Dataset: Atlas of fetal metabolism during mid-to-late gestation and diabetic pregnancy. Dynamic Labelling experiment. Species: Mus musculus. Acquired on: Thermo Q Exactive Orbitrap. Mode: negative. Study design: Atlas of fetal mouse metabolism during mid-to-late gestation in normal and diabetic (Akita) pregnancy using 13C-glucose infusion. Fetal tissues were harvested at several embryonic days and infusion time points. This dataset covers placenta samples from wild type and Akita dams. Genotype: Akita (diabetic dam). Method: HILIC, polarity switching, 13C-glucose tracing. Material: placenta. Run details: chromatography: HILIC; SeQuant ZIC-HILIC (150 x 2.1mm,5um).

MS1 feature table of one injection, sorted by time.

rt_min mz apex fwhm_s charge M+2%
4.34 366.102 3.2e4 36 - -
4.34 131.083 2.6e4 23 - -
4.34 174.015 2.5e4 19 - -
4.34 278.123 2.1e4 33 - -
4.34 294.108 1.3e4 32 - -
4.34 70.028 1.2e4 16 - -
4.34 173.956 1.2e4 49 - -
4.34 249.054 1.2e4 13 - -
4.34 129.999 9.5e3 22 - -
4.34 126.054 9.3e3 36 - -
4.39 203.066 5.0e4 32 - -
4.39 225.054 3.4e4 32 - -
4.39 207.002 2.9e4 22 - -
4.39 170.078 2.7e4 13 - -
4.39 208.984 2.2e4 31 - -
4.39 281.026 1.2e4 13 - -
4.44 101.023 1.7e5 28 - -
4.44 337.043 1.4e5 29 1 -
4.44 205.008 9.0e4 19 - -
4.44 204.969 5.2e4 16 - -
4.44 113.023 4.7e4 29 - -
4.44 246.980 4.2e4 16 - -
4.44 288.990 3.8e4 13 - -
4.44 161.044 3.7e4 35 - -
4.44 255.109 3.7e4 28 - -
4.44 404.165 2.5e4 41 - -
4.44 253.037 2.0e4 19 - -
4.44 196.063 1.6e4 29 - -
4.44 237.086 1.6e4 19 - -
4.50 188.034 6.4e4 19 - -
4.50 270.100 4.4e4 22 - -
4.50 393.083 3.6e4 13 - -
4.50 103.013 3.2e4 13 - -
4.50 141.015 3.2e4 22 - -
4.50 110.984 2.8e4 22 - -
4.50 134.026 2.3e4 13 - -
4.50 123.005 2.2e4 16 - -
4.50 182.987 2.1e4 63 - -
4.50 350.108 1.9e4 16 - -
4.50 308.071 1.7e4 16 - -
4.50 210.091 1.7e4 19 - -
4.50 97.028 1.2e4 19 - -
4.55 142.994 1.1e5 31 - -
4.55 224.089 8.7e4 25 - -
4.55 286.089 7.8e4 25 - -
4.55 183.026 7.3e4 25 - -
4.55 293.996 5.6e4 16 - -
4.55 180.032 5.5e4 25 - -
4.55 329.046 5.4e4 16 - -
4.55 319.075 4.1e4 16 - -
4.55 180.099 3.7e4 22 - -
4.55 395.018 3.1e4 12 - -
4.55 251.002 2.9e4 18 - -
4.55 94.976 1.8e4 142 - -
4.55 185.005 1.7e4 16 - -
4.55 227.016 1.5e4 13 - -
4.55 121.039 1.2e4 52 - -
4.55 139.036 1.2e4 16 - -
4.55 242.102 1.2e4 16 - -
4.60 307.103 1.6e5 19 - -
4.60 225.098 1.6e5 15 - -
4.60 492.169 1.1e5 18 1 -
4.60 155.045 1.1e5 28 - -
4.60 187.083 8.9e4 37 - -
4.60 478.159 7.1e4 22 - -
4.60 351.054 6.9e4 22 - -
4.60 322.058 6.9e4 13 - -
4.60 100.039 6.7e4 22 - -
4.60 325.030 5.4e4 18 - -
4.60 557.133 4.0e4 12 - -
4.60 137.034 3.2e4 183 - -
4.60 410.167 3.1e4 15 - -
4.60 433.095 3.0e4 15 - -
4.60 303.049 2.9e4 12 - -
4.60 349.075 2.8e4 15 - -
4.60 305.028 2.4e4 19 - -
4.60 199.036 1.8e4 16 - -
4.60 392.165 1.6e4 25 - -
4.65 157.024 1.6e5 19 - -
4.65 281.088 1.5e5 22 1 -
4.65 535.151 9.2e4 19 1 -
4.65 293.113 8.0e4 31 1 -
4.65 348.089 5.7e4 25 - -
4.65 587.265 5.1e4 15 - -
4.65 178.053 3.8e4 25 - -
4.65 220.117 3.3e4 28 - -
4.65 159.028 3.2e4 15 - -
4.65 160.948 2.3e4 34 - -
4.65 173.025 2.0e4 15 - -
4.65 200.102 2.0e4 21 - -
4.65 214.082 1.8e4 15 - -
4.65 428.114 1.8e4 12 - -
4.65 307.065 1.8e4 13 - -
4.65 99.018 1.6e4 145 - -
4.65 108.044 1.4e4 77 - -
4.65 146.986 1.4e4 61 - -
4.65 269.102 1.2e4 93 - -
4.70 264.108 1.8e5 18 - -
4.70 267.057 1.5e5 22 - -
4.70 158.117 1.4e5 25 - -
4.70 316.065 6.1e4 18 - -
4.70 267.091 6.0e4 22 - -
4.70 127.075 5.7e4 31 - -
4.70 498.264 5.5e4 12 - -
4.70 501.229 5.4e4 18 - -
4.70 143.033 5.2e4 50 - -
4.70 150.021 4.7e4 21 - -
4.70 192.032 4.7e4 41 - -
4.70 584.301 4.5e4 15 - -
4.70 732.422 4.2e4 12 - -
4.70 211.107 2.7e4 27 - -
4.70 212.058 2.6e4 21 - -
4.70 188.091 2.4e4 34 - -
4.70 152.047 2.4e4 18 - -
4.70 422.106 2.4e4 12 - -
4.70 174.075 2.4e4 24 - -
4.70 187.060 2.3e4 53 - -
4.70 78.965 2.1e4 247 - -
4.70 582.246 2.1e4 15 - -
4.70 116.056 2.0e4 18 - -
4.70 233.076 1.9e4 18 - -
4.70 228.097 1.8e4 15 - -
4.70 116.083 1.7e4 18 - -
4.70 177.039 1.7e4 37 - -
4.70 208.096 1.4e4 139 - -
4.70 223.107 1.2e4 40 - -
4.75 160.060 1.3e5 24 - -
4.75 173.055 1.2e5 21 - -
4.75 116.066 9.9e4 18 - -
4.75 162.956 8.3e4 34 - -
4.75 134.081 8.0e4 21 - -
4.75 142.065 7.6e4 15 - -
4.75 295.149 7.2e4 18 - -
4.75 615.342 7.2e4 15 - -
4.75 381.186 6.9e4 15 - -
4.75 159.091 6.4e4 15 - -
4.75 141.065 5.8e4 15 - -
4.75 279.097 4.7e4 18 - -
4.75 122.974 4.4e4 63 - -
4.75 189.075 4.2e4 30 - -
4.75 849.500 4.2e4 15 - -
4.75 128.070 4.1e4 34 - -
4.75 668.366 3.9e4 18 - -
4.75 267.033 3.6e4 24 - -
4.75 966.579 3.1e4 12 - -
4.75 170.081 3.1e4 40 - -
4.75 185.110 2.9e4 247 - -
4.75 77.968 2.9e4 247 - -
4.75 156.065 2.7e4 31 - -
4.75 618.307 2.6e4 12 - -
4.75 166.046 2.5e4 80 - -
4.75 523.210 2.5e4 15 - -
4.75 640.290 2.5e4 15 - -
4.75 242.113 2.5e4 24 - -
4.75 220.081 2.3e4 21 - -
4.75 221.080 2.2e4 34 - -
4.75 184.060 2.1e4 34 - -
4.75 244.118 2.1e4 28 - -
4.75 241.118 2.1e4 34 - -
4.75 215.091 2.0e4 50 - -
4.75 154.060 2.0e4 40 - -
4.75 170.094 1.9e4 24 - -
4.75 114.957 1.8e4 139 - -
4.75 699.325 1.8e4 15 - -
4.75 162.075 1.7e4 18 - -
4.75 144.065 1.5e4 28 - -
4.75 277.183 1.4e4 145 - -
4.75 169.122 1.1e4 117 - -
4.81 880.542 1.1e5 18 1 -
4.81 763.463 1.0e5 18 1 -
4.81 529.306 1.0e5 18 - -
4.81 196.027 1.0e5 25 - -
4.81 171.065 9.7e4 24 - -
4.81 118.049 9.1e4 27 - -
4.81 140.070 8.6e4 34 - -
4.81 81.044 7.6e4 18 - -
4.81 86.023 7.6e4 30 - -
4.81 646.385 7.5e4 18 - -
4.81 71.012 6.4e4 47 - -
4.81 198.990 6.2e4 25 - -
4.81 157.096 5.7e4 24 - -
4.81 125.034 4.9e4 18 - -
4.81 204.078 4.3e4 15 - -
4.81 127.050 3.9e4 34 - -
4.81 997.621 3.6e4 18 - -
4.81 84.008 3.1e4 47 - -
4.81 265.056 3.0e4 15 - -
4.81 283.132 2.8e4 15 - -
4.81 184.107 2.7e4 30 - -
4.81 139.974 2.5e4 120 - -
4.81 735.386 2.5e4 12 - -
4.81 294.178 2.5e4 53 - -
4.81 158.059 2.3e4 15 - -
4.81 157.075 2.1e4 12 - -
4.81 443.122 2.1e4 18 - -
4.81 200.053 1.9e4 15 - -
4.81 240.142 1.9e4 84 - -
4.81 143.044 1.8e4 37 - -
4.81 101.070 1.7e4 24 - -
4.81 262.143 1.3e4 38 - -
